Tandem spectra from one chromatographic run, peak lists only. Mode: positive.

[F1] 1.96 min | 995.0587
strong (>30%): 922.0122
medium (5-30%): 923.0081 353.1020 923.9980 761.9191 411.4833 480.4838 783.0365 233.0828 649.3420 588.8474 800.8353 762.8307 811.7280 975.7115 892.8546 729.6903 641.8525 644.9865 450.7039 872.0149 729.8411 924.0737 315.2487 628.0850 862.7427 851.6721 922.1907
weak (<5%): 665.8457 486.0518 922.8965

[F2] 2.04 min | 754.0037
strong (>30%): 711.9591
medium (5-30%): 578.8745 359.1928 237.0010 714.0120 608.8519 297.1500 340.9742 672.8054 322.8798 579.9336 645.9800 713.9656 292.1042 660.8334 600.8862 511.1536 596.0909 323.2095 477.0914 744.8801 306.8554 715.9823 549.0658 627.8450 404.9092 606.9841 625.0220 497.9848 546.8586 624.0763 712.2788 526.8557 571.2350 578.0620 614.1233

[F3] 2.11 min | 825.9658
strong (>30%): 825.9668
medium (5-30%): 823.0160 822.1674 512.7477 393.1371 447.1872 574.0611 546.7712
weak (<5%): 542.1912 629.8885 538.0006 359.0242 232.8831 489.7709 648.7943 633.9723 520.6323 737.9529 529.8913 418.0290 693.0077 484.7224 595.9429

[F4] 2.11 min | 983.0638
strong (>30%): 922.0090 424.4782 943.9792 923.0272
medium (5-30%): 347.2554 424.0350 676.0071 561.1061 620.0976 468.4525 721.9101 797.9604 856.9383 702.3358 457.9989 661.4985 783.9139 939.9083 719.1699 635.9215 706.9751 349.9610 504.7341 695.1575 725.0372 644.8605 945.0135 979.0986 773.6682 249.0372 966.2100 704.8647 762.7563 585.8682 744.7288 865.0935

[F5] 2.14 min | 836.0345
strong (>30%): 836.0318 807.9956
medium (5-30%): 808.9811 709.0411 579.5698 568.8741 483.8086 484.0729 670.7697 463.1272 473.2437 618.4607 277.1408 359.0366 325.1610 592.9611 745.9510 411.9449 623.9944 809.0392 615.9658 648.8481 542.0582 729.8611 810.0108 302.9558 727.1168 675.9799 624.8666 444.9903 561.9794 809.1483 629.8682 708.9079 453.1681 604.1973

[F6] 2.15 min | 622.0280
strong (>30%): 622.0283
medium (5-30%): 373.9861 540.0092 333.9531 165.9501 278.0711 491.1486 413.9903 394.4813 393.9723 425.2058 357.0465 538.7818 472.0356 479.0018 568.2955 211.1358 541.0035 416.9617 436.0307 476.0121 478.0207 206.0127 338.0989 420.0545 531.1752 456.9686 542.0254
weak (<5%): 539.9083 516.7983 444.8564 423.1644 442.9521 328.0275 332.1457 603.1099

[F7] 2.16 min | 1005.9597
strong (>30%): 1005.9638 943.9931
medium (5-30%): 922.0276 945.0320 858.7074 461.5023 480.5627 481.0108 440.6602 621.8342 607.9159 643.9257 680.9032 237.0692 699.7739 994.6482 297.9405 418.9325 637.7999 185.0093 928.8266 668.7767 532.8153 795.0920 816.9154 829.9737 642.8696 690.7346 838.9056 968.0323 455.8990 860.9642 881.9647 722.9536 684.8376 790.7767

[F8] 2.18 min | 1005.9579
strong (>30%): 943.9910 1005.9709
medium (5-30%): 367.9969 462.0587 489.4929 727.7710 665.0694 725.7490 499.5080 578.0846 670.0800 873.1943 590.8772 621.9529 674.4717 944.9984 589.8474 668.4430 671.3263 820.0643 438.9206 543.4984 570.9217 768.7740 609.0198 685.0483 747.8981 868.9222 946.4363 820.2060 650.9527 702.4208 922.0462 521.9943 869.8281 692.6904

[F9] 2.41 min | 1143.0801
strong (>30%): 943.9974 222.0740
medium (5-30%): 572.4709 945.0278 876.3679 1103.9644 213.1140 945.9825 613.6561 536.9853 660.0357 788.9436 474.0209 1049.9824 807.7730 806.8407 417.0154 922.0022 1114.9990 1104.2205 793.3182 949.0573 914.0648 951.8646 1014.1024 1140.1464 637.8104 532.9622 876.4637 1072.2003 356.1236 944.9668 1011.0770 752.9006 1143.0879 872.0577

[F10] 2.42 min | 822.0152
strong (>30%): 822.0217 544.9346 561.0319 557.4901 324.9274 267.0154 568.0340 678.8546 659.8575
medium (5-30%): 609.2358 523.5345 305.9977 693.1489 234.0721 586.9846 302.0781 227.0546 695.9763 696.0123 716.0849 578.9975 518.9797 288.0893 731.2539 523.9622 630.0403 445.4637 324.0760 629.9703 675.9698 647.0295 450.9968 620.8111 688.9979 791.0485 536.8505

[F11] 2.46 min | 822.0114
strong (>30%): 624.5206 545.5143 822.0156 301.0818 561.4485 416.0677 588.0765 450.8203 575.0392 471.0850 601.0424 587.9923 515.9590 536.1121 610.5424 612.0016 411.1557 613.0011 691.0795 321.0885 628.7737 515.1812 548.0305 404.7811 723.2509 693.9527 500.7893 809.7896 779.9149 784.9521 567.0392 401.0405 293.1046 766.1689
medium (5-30%): 610.1387

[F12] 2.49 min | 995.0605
strong (>30%): 922.0021
medium (5-30%): 728.9866 717.1588 923.0294 425.1907 641.1412 412.0977 730.4368 925.3426 726.8234 301.0740 718.4435 781.0291 664.0690 757.4683 294.1770 641.9626 753.1978 573.9708 494.1556 743.0924 909.0233 432.8784 731.0583 323.0617 534.1740 639.1148 823.1593 438.0549 606.0443
weak (<5%): 956.8506 714.1227 827.0784 941.2577 674.9792 757.0326

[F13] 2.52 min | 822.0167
strong (>30%): 822.0161 511.7522
medium (5-30%): 629.4803 295.1022 526.9999 351.1191 295.1616 483.9644 495.9493 496.4772 673.1890 587.1643 355.1063 368.0658 641.5619 493.5557 366.0744 585.2191 506.1185 229.0702 609.1165 614.8975 344.1367 608.9294 565.9481 471.0056 307.0446 399.0425 780.7249 461.0641 658.9742 497.0708 693.1365 510.7769 453.0812 596.9776

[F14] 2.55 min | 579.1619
strong (>30%): 301.0739 302.0849
medium (5-30%): 361.0938 337.1572 279.0920 242.0737 305.0804 323.1045 307.1007 258.0680 277.0587 396.8674 306.1043 439.0222 480.9687 499.1094 274.1325 275.1185 400.9669 393.1167 371.2020 353.1230 387.0095 429.0257 299.1526 365.1231 303.0661 200.0745 459.9694 310.6956 337.1035 301.1635 317.0375

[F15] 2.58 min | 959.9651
strong (>30%): 957.9839
medium (5-30%): 368.0446 513.9693 955.2965 720.9161 501.1878 733.3542 494.1485 701.1523 595.1177 863.1595 631.4328 747.1802 528.9934 878.2711 691.8420 540.8469 724.0209 519.0432 735.0179 569.9081 451.4930 458.9146 606.9276 393.0151 532.9971 593.0427 631.0745 557.0430 683.2327 301.0754 455.0608 489.4822 759.0781 902.0124 600.0044

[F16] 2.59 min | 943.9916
strong (>30%): 943.9919
medium (5-30%): 902.0001 451.4948 301.0941 557.9850 790.0012 549.1536 480.4768 588.1560 917.7839 480.5074 442.4794 708.2309 429.4913 505.0131 752.5563 667.4914 547.6730 444.0287 588.0027 637.1119 767.0857 444.9457 261.9833 516.9697 688.8625 772.0958 774.0748 355.1795 882.2623 585.9935 777.0427 651.8218 367.0983 424.9670 864.5379

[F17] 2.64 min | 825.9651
strong (>30%): 825.9661
medium (5-30%): 504.8564 705.9905 658.1213 242.9194 579.6129 279.0863 713.1420 602.6199 602.0413 732.9781 514.5821 279.1306 458.9560 354.9680 509.0363 542.2219 822.9894 713.9652 791.2013 207.0609 693.9819 329.0587 463.0496 350.0853 433.9472 449.9093 657.8651 512.0046 536.8885 665.2062 727.8105 360.1270 506.0517 583.9486 564.9432

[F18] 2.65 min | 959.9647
strong (>30%): 958.0060
medium (5-30%): 301.0788 737.9724 831.0364 684.7441 352.0693 447.0707 442.0834 714.1411 921.8942 744.6329 597.0612 647.1899 317.0518 830.9700 837.2324 685.0616 935.0777 676.9996 354.1103 652.0647 395.0402 657.5153 901.9943 734.1100 459.0951 690.5568 884.9351 406.1689 637.1077 526.9535 853.1738 310.0946 639.0527 654.5203 777.0703

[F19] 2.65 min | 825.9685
strong (>30%): 825.9748
medium (5-30%): 822.0119 235.1421 635.0270 345.0453 470.9186 560.5989 356.9883 559.0252 793.1664 667.9231 476.8582 437.7984 525.0374 631.0690 219.1038 284.9743 390.1471 590.9244 547.0211 281.1389 301.0749 525.9347 534.0877 535.7895 767.1456 644.9955 408.9838 514.1885 510.9696 689.9854 392.0638 557.1943 782.1603 445.0175 573.1506

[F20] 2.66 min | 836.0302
strong (>30%): 807.9926
medium (5-30%): 719.2049 485.0087 506.0735 553.4329 675.2670 557.2294 624.9089 513.9082 395.0076 542.9249 505.7090 279.1530 369.1931 606.9706 356.0675 411.9344 507.0643 447.0199 581.1270 662.9923 780.9215 451.1330 603.6787 654.8331 409.1858 615.9711 695.7951 779.1552 227.0247 275.0213 385.0266 654.1035 371.1701 351.0349 563.9793

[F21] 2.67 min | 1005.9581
strong (>30%): 1005.9572 943.9903
medium (5-30%): 922.0077 668.9872 478.5223 503.1385 323.0846 548.5117 944.9949 619.4645 643.5275 709.5381 743.6684 579.0720 797.0607 647.0276 668.9176 801.9730 572.5105 953.9274 548.0108 667.9287 731.1050 755.5127 552.4816 580.8886 545.2277 685.9761 717.1115 751.0474 417.9721 693.5847 649.8359 978.1007 915.7126 457.1260

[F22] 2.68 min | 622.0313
strong (>30%): 622.0263
medium (5-30%): 273.0690 346.9841 539.9987 325.9805 605.1635 542.0432 496.0393 597.5928 253.1068 290.9673 313.0083 349.0047 432.9559 499.1067 596.9453 609.1545 558.0309 301.0498 346.0334 518.8834 444.9973 597.0059 401.0814 259.0259 297.0641 617.9758 386.0146 319.1437 447.0080 477.9885 341.0766 540.1976 365.0037 273.9003 343.1180

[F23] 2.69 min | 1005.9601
strong (>30%): 1005.9659 944.0055
medium (5-30%): 360.9584 548.9843 626.9837 612.9282 707.5013 704.1725 582.5868 569.1880 469.2133 728.0115 921.9824 470.9826 646.4549 821.0573 627.1757 923.0468 293.1522 425.0468 676.8168 519.3041 273.1057 513.0594 661.1599 799.3132 384.1220 658.0741 743.0641 923.0037 722.1937 602.0474 770.8422 707.1143 726.9743 520.3247

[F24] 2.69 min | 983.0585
strong (>30%): 922.0065
medium (5-30%): 923.0165 468.9916 637.6281 431.1257 943.9998 732.0703 557.1627 695.1772 665.5451 308.1541 639.6439 374.1293 409.1830 315.0996 835.9595 750.7744 275.0892 734.0469 663.2177 704.9713 760.1176 397.1809 715.1123 378.0958 637.6857 802.1339 789.0389 601.1017 864.9379 648.8856 697.0695 295.1090 526.0683 667.5460 711.9675

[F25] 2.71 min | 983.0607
strong (>30%): 922.0004 923.0002
medium (5-30%): 650.0912 195.1012 537.9913 516.5176 699.0375 593.5001 671.8411 267.0375 234.0449 293.1399 403.9968 459.9736 703.1144 697.1002 233.1536 953.9619 943.9873 556.9803 611.1081 944.0464 681.4613 647.0046 504.2546 551.0994 648.0465 720.8340 760.0873 627.1149 870.1423 943.8937 604.9891 735.1726 923.9888 793.8602

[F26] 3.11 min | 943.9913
strong (>30%): 943.9927
medium (5-30%): 846.9762 399.1430 547.0861 550.0834 451.4914 351.1742 538.2574 769.9962 560.1382 805.0681 717.0866 359.0819 441.4778 480.4666 902.0399 401.0043 568.6393 813.1425 218.1104 510.1736 305.1406 615.9819 398.1943 595.9658 725.1722 365.1141 382.0922 455.2195 391.0596 796.9728 685.1653 597.9869 730.0302 449.1887 665.0421

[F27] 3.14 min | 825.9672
strong (>30%): 825.9672
medium (5-30%): 492.0901 484.5101 541.7770 632.8608 509.0341 616.9444 763.5867 822.0069 534.6052 319.1550 713.2034 447.0135 456.2541 495.0914 356.0154 404.4906 777.2078 723.2394 321.9825 509.0685 345.0782 326.1677 462.1124 573.0899 803.6007 578.9012 474.8607 262.9791 676.9838 553.1864 677.3010 609.4634 442.0452 544.2922 619.0974

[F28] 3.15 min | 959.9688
strong (>30%): 957.9899
medium (5-30%): 223.1349 706.4092 741.5930 675.2687 605.0246 489.5006 507.5054 789.9908 901.9948 404.1628 433.0699 479.1530 561.4976 424.4776 728.9866 856.2181 950.4725 681.0319 480.9730 555.2328 747.1423 490.1556 364.1277 442.4840 513.0993 498.5039 588.6990 633.0139 712.5878 720.1915 799.5999 221.0747 557.0535 930.6356 369.3015

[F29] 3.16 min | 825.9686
strong (>30%): 825.9688
medium (5-30%): 822.0212 510.0407 660.0135 464.9502 321.9304 569.0199 306.0912 536.1854 271.1507 479.1215 460.5572 609.1491 786.2573 579.0881 640.1557 739.2277 644.0358 341.0797 660.1679 572.1725 377.0711 487.2198 823.0245 278.1446 504.1701 717.1990 275.9193 720.2564 567.4597 292.1286 719.2612
weak (<5%): 594.2289 679.1168 747.1575 465.9659

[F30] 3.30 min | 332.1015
strong (>30%): 201.0144 259.0502 315.1445 301.1420 241.0107 269.1404 217.0890 198.9225 251.0755 284.0637 193.0822 321.0763 287.0458 269.0322 297.1471 191.0719 253.0440 295.1976 324.0601 234.1252 303.0801 315.0710 330.1744 294.0537 220.1528 207.0209 245.0997 268.0789 302.1602 208.1448 209.1121 201.0417 221.1158 255.0261 261.1391 199.0292

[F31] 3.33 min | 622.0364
strong (>30%): 413.9685 355.1459 213.1348 471.7228 540.0137 229.1046 375.9713 346.0686 451.0239 378.0434 256.0172 288.9247 362.1081 476.0052 253.1250 289.1006 412.9840 301.9862 518.7010 315.0927 353.2166 319.1127 506.1652 393.9602 427.0528 539.8068 604.1849 250.0339 365.1893 457.9828 279.1208 313.1031 301.1362 351.2016 285.1043 391.0780

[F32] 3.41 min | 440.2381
strong (>30%): 184.0730
medium (5-30%): 409.2326 199.0372 339.2289 221.0912 304.1160 284.7020 368.1057 265.1382 291.1124 364.0823 358.2118 307.0719 342.0938 285.1846 347.1295 363.0045 402.2241 232.1151 301.1819 223.0287 422.2336 252.1426 229.0814 305.0654 249.0691 276.0783 311.1096 319.1937 357.2110 406.7911 353.0367 193.0980 211.1229 228.9932 369.9968

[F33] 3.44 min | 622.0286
strong (>30%): 622.0293
medium (5-30%): 355.1765 356.1773 325.1649 475.9976 334.1305 321.1304 428.0342 224.0902 507.3686 528.8294 348.0599 415.1263 393.1046 495.2090 325.2039 477.0782 346.9997 459.9964 335.1340 311.9453 331.1532 299.0552 314.1174 355.0876 277.1067 341.1595 385.0742 436.9940 479.0969 604.2922 275.0749 382.1698 569.0624 313.0725 415.9911

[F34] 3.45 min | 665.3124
strong (>30%): 355.1739 333.1366 207.0979
medium (5-30%): 356.1831 498.1609 380.1063 319.0811 352.2472 364.1356 510.1383 385.2436 393.0675 405.0771 512.1567 365.0894 323.1508 461.6770 281.0786 431.1152 334.1427 451.1516 527.2610 233.0832 331.2133 345.0503 429.0471 663.2151 283.1512 435.1516 347.1008 583.1793 477.1053 545.2005 229.0779 355.1280 513.1811

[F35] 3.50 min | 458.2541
strong (>30%): 184.0747
medium (5-30%): 277.0631 279.0937 247.0871 248.1149 283.0855 397.1539 241.1495 292.0759 268.1457 317.1814 355.9346 405.1863 452.2014 293.1521 350.8893 185.0797 195.1022 240.9097 326.1131 286.0915 333.6509 272.0631 365.1597 355.1465 222.1074 257.0928 267.0137 411.2603 349.2104 360.1419 264.0276 334.0768 197.1220 308.0893 396.1432

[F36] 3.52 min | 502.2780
strong (>30%): 184.0731
medium (5-30%): 468.1165 365.2605 397.1867 336.0908 393.1638 263.9955 257.0489 458.2157 184.1022 238.9942 249.1540 385.0554 254.0792 343.1487 495.0209 294.1434 352.2167 415.2666 237.0343 383.0927 207.1028 379.2644 307.2058 232.1478 286.1134 338.0949 357.2216 463.1078 221.0437 278.1029 246.0405 307.0841 185.0739 221.0980 308.1516

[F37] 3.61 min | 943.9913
strong (>30%): 943.9863
medium (5-30%): 582.1299 480.9836 451.4926 707.4271 613.0066 507.4843 480.4808 641.0675 383.0526 625.0811 711.0823 691.0275 714.9893 671.2433 497.5749 520.9965 560.9226 721.2203 463.2263 619.2743 791.0178 894.1914 179.0704 513.1562 856.3216 546.2208 805.0390 403.1714 622.1404 532.1000 585.3370 752.2762 531.0967 789.9973 756.2422

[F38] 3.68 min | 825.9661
strong (>30%): 825.9641
medium (5-30%): 822.0099 489.6745 393.1946 823.0111 718.2212 505.0505 540.2172 227.1713 445.0454 477.2063 412.1420 581.1454 255.9735 459.9845 675.0945 735.0192 203.1214 340.1203 608.0551 511.0585 610.0132 724.3900 656.0972 391.0841 582.2155 599.2932 436.1276 601.0579 681.5860 427.8942 432.5034 711.2558 561.6422 555.2645 605.6783

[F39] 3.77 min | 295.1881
strong (>30%): 295.1864
medium (5-30%): 171.1143 240.1044 231.1055 227.1380 204.1079 207.0356 206.0572 187.1166 211.1449 187.0306 221.1106 202.1069 227.0028 231.0663 277.0696 275.0826 219.0491 279.1720 267.1198

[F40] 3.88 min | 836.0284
strong (>30%): 808.0016
medium (5-30%): 359.1582 618.6629 615.6707 333.0939 646.6664 590.0505 395.2602 435.1053 425.1639 559.1223 262.1457 363.1070 647.1226 211.0945 815.2478 661.5946 617.4884 574.0525 520.0600 708.2816 541.2184 708.3361 375.0600 488.2794 775.1231 380.7894 510.9695 563.5419 443.1733 539.2390 341.0937 553.1282 383.1630 675.1504 217.1532

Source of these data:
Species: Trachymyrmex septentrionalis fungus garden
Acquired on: maXis
Study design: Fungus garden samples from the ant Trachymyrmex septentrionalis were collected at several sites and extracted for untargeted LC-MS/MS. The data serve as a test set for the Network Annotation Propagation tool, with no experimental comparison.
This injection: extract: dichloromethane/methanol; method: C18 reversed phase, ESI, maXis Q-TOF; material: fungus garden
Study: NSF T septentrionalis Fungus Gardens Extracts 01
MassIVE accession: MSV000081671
